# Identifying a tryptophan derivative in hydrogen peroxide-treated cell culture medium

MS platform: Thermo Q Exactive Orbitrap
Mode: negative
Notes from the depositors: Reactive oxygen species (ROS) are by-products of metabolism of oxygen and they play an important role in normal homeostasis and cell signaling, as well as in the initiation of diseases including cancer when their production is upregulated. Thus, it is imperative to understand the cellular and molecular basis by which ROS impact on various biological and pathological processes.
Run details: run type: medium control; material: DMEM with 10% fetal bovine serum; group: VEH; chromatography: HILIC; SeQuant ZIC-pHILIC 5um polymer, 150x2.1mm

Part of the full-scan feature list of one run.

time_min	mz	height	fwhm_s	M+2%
15.46	154.965	7.0e4	14	-
15.46	191.019	5.4e4	78	-
15.46	158.943	5.0e4	223	-
15.46	93.018	4.2e4	6	-
15.49	195.033	1.3e5	65	-
15.49	307.071	6.7e4	12	-
15.49	306.068	2.3e4	12	-
15.49	305.065	2.1e4	12	-
15.51	304.061	3.8e4	11	-
15.56	193.026	5.1e4	68	-
15.58	194.029	3.6e4	64	-
15.58	257.047	2.5e4	18	-
15.60	91.039	1.1e5	31	-
15.63	253.040	3.1e4	20	-
15.63	192.023	2.7e4	68	-
15.70	107.035	8.2e4	6	-
15.74	94.997	4.8e4	10	-
15.77	152.926	3.6e4	202	-
15.79	91.039	1.1e5	24	-
15.81	174.954	7.0e4	54	-
15.84	134.864	2.5e4	46	-
15.86	391.051	8.6e4	12	-
15.86	389.044	2.7e4	11	-
15.86	386.034	2.4e4	12	27
15.88	582.039	8.2e4	15	-
15.88	580.032	2.4e4	14	-
15.88	579.029	2.3e4	15	-
15.88	581.036	2.3e4	15	-
15.88	129.018	2.2e4	25	-
15.93	208.934	1.2e5	189	-
15.95	98.955	7.9e4	86	-
15.97	132.867	4.5e4	49	-
15.97	286.912	2.8e4	158	-
15.97	203.834	2.4e4	50	-
16.00	210.931	5.0e4	150	-
16.02	105.935	1.6e5	711	-
16.02	237.871	2.3e4	14	-
16.04	310.902	4.0e4	212	-
16.04	240.871	3.3e4	14	-
16.04	238.870	2.5e4	12	-
16.04	258.921	2.1e4	280	-
16.07	205.832	2.2e4	35	-
16.07	194.868	2.1e4	115	-
16.09	107.933	7.6e4	616	-
16.09	94.996	5.2e4	48	-
16.11	232.925	1.6e5	393	-
16.14	155.946	2.6e4	386	-
16.16	93.018	5.2e4	50	-
16.16	224.916	2.9e4	205	-
16.25	136.051	4.4e4	11	-
16.25	150.066	2.5e4	15	-
16.25	94.963	2.1e4	14	-
16.27	83.024	1.2e5	25	-
16.27	109.040	1.1e5	18	-
16.27	94.963	4.7e4	25	-
16.27	163.062	4.4e4	14	-
16.27	110.035	2.7e4	17	-
16.27	149.046	2.3e4	17	-
16.27	108.019	2.1e4	11	-
16.32	132.056	5.9e4	17	-
16.32	145.051	5.2e4	12	-
16.32	131.035	5.1e4	10	-
16.32	91.029	4.3e4	25	-
16.32	122.035	4.3e4	11	-
16.32	121.051	3.3e4	12	-
16.32	148.051	3.2e4	17	-
16.32	133.051	3.1e4	17	-
16.32	120.056	2.9e4	19	-
16.32	134.035	2.3e4	17	-
16.32	105.045	2.1e4	44	-
16.32	159.067	2.1e4	14	-
16.34	114.935	1.0e5	143	-
16.39	91.005	2.1e4	37	-
16.46	192.919	3.1e4	241	-
16.48	93.018	4.8e4	17	-
16.74	91.029	2.7e4	17	-
16.85	93.018	4.8e4	6	-
16.90	272.883	6.3e4	85	-
16.90	176.941	3.3e4	241	-
16.92	93.018	4.8e4	7	-
16.94	121.028	6.7e4	98	-
17.01	209.009	1.3e5	13	-
17.13	195.905	5.8e4	85	-
17.13	93.018	5.1e4	10	-
17.17	117.928	3.9e4	86	-
17.20	94.996	5.1e4	8	-
17.24	94.963	4.8e4	6	-
17.32	91.039	1.3e5	75	-
17.34	194.939	5.1e4	157	-
17.38	94.963	5.0e4	11	-
17.38	91.005	2.2e4	49	-
17.43	91.039	1.3e5	12	-
17.45	131.082	6.3e4	25	-
17.48	93.018	4.9e4	22	-
17.48	186.078	2.8e4	25	-
17.48	134.035	2.6e4	28	-
17.48	157.051	2.4e4	28	-
17.50	109.040	1.4e5	26	-
17.50	83.024	1.4e5	53	-
17.50	163.062	6.0e4	28	-
17.50	131.035	4.6e4	29	-
17.50	122.035	4.4e4	26	-
17.50	148.051	4.3e4	25	-
17.50	120.056	3.7e4	26	-
17.50	121.051	3.6e4	26	-
17.50	123.055	3.0e4	28	-
17.50	105.045	2.8e4	26	-
17.50	118.040	2.3e4	25	-
17.50	108.019	2.3e4	29	-
17.50	95.024	2.1e4	31	-
17.52	94.997	5.1e4	46	-
17.52	124.051	3.0e4	49	-
17.59	145.051	6.5e4	25	-
17.59	91.029	5.5e4	28	-
17.59	93.018	5.1e4	6	-
17.59	136.051	4.3e4	26	-
17.59	150.066	3.0e4	29	-
17.59	162.066	2.2e4	24	-
17.59	149.046	2.2e4	26	-
17.61	133.051	3.4e4	26	-
17.61	147.067	2.2e4	25	-
17.64	91.039	1.1e5	19	-
17.64	276.932	2.2e4	196	-
17.66	194.939	5.0e4	15	-
17.71	93.018	5.2e4	10	-
17.71	68.013	2.2e4	26	-
17.73	110.035	3.5e4	26	-
17.73	171.067	2.4e4	17	-
17.73	130.040	2.3e4	25	-
17.75	132.056	8.5e4	26	-
17.82	194.939	4.8e4	35	-
17.89	174.954	8.8e4	148	-
17.89	132.867	3.0e4	12	-
17.89	134.864	2.3e4	10	-
17.94	188.954	2.2e4	128	-
17.96	94.996	5.2e4	26	-
18.03	91.039	1.2e5	11	-
18.05	195.905	7.3e4	33	-
18.05	94.963	4.8e4	32	-
18.08	272.883	7.4e4	32	-
18.08	152.970	3.4e4	496	-
18.10	117.928	4.6e4	32	-
18.12	91.005	2.1e4	55	-
18.22	94.962	4.8e4	11	-
18.29	93.018	5.3e4	44	-
18.49	194.939	4.6e4	25	-
18.52	114.932	2.7e4	12	-
18.56	91.029	2.5e4	10	-
18.59	93.018	5.0e4	15	-
18.61	109.040	1.1e5	48	-
18.61	122.035	4.7e4	28	-
18.61	148.051	4.0e4	28	-
18.61	108.019	2.2e4	25	-
18.70	150.066	2.5e4	47	-
18.72	132.056	7.1e4	26	-
18.72	163.062	5.8e4	26	-
18.72	94.996	5.1e4	43	-
18.72	131.035	4.7e4	25	-
18.72	133.051	3.1e4	28	-
18.72	149.046	2.4e4	28	-
18.72	130.040	2.4e4	18	-
18.77	91.029	5.1e4	25	-
18.77	121.051	3.2e4	45	-
18.77	120.056	2.6e4	45	-
18.77	95.024	2.2e4	48	-
18.80	105.045	2.4e4	47	-
18.82	93.018	5.1e4	11	-
18.84	76.990	3.5e4	570	-
18.87	110.035	2.8e4	47	-
18.89	194.939	3.9e4	12	-
18.91	145.051	5.1e4	26	-
18.91	157.051	2.3e4	29	-
18.93	94.963	5.3e4	28	-
18.93	91.005	2.2e4	32	-
18.96	94.997	4.4e4	7	-
18.98	229.080	2.5e4	25	-
19.02	174.954	9.6e4	54	-
19.02	319.064	4.6e4	22	-
19.05	173.957	1.5e5	492	-
19.07	93.018	5.6e4	26	-
19.07	94.996	5.5e4	12	-
19.09	96.976	1.7e5	574	-
19.09	91.039	1.3e5	19	-
19.09	146.965	4.9e4	30	-
19.09	185.090	4.3e4	26	-
19.09	236.953	3.1e4	386	-
19.09	219.066	2.1e4	25	-
19.12	313.931	1.1e5	440	-
19.12	203.088	3.5e4	26	-
19.12	233.924	2.3e4	346	-
19.16	91.029	3.8e4	11	-
19.16	91.037	2.3e4	16	-
19.18	68.013	2.5e4	48	-
19.21	121.028	6.7e4	249	-
19.21	96.984	3.5e4	577	-
19.21	172.916	2.1e4	15	-
19.23	194.939	4.5e4	21	-
19.23	91.005	2.4e4	22	-
19.27	91.029	4.8e4	8	-
19.27	136.051	4.4e4	18	-
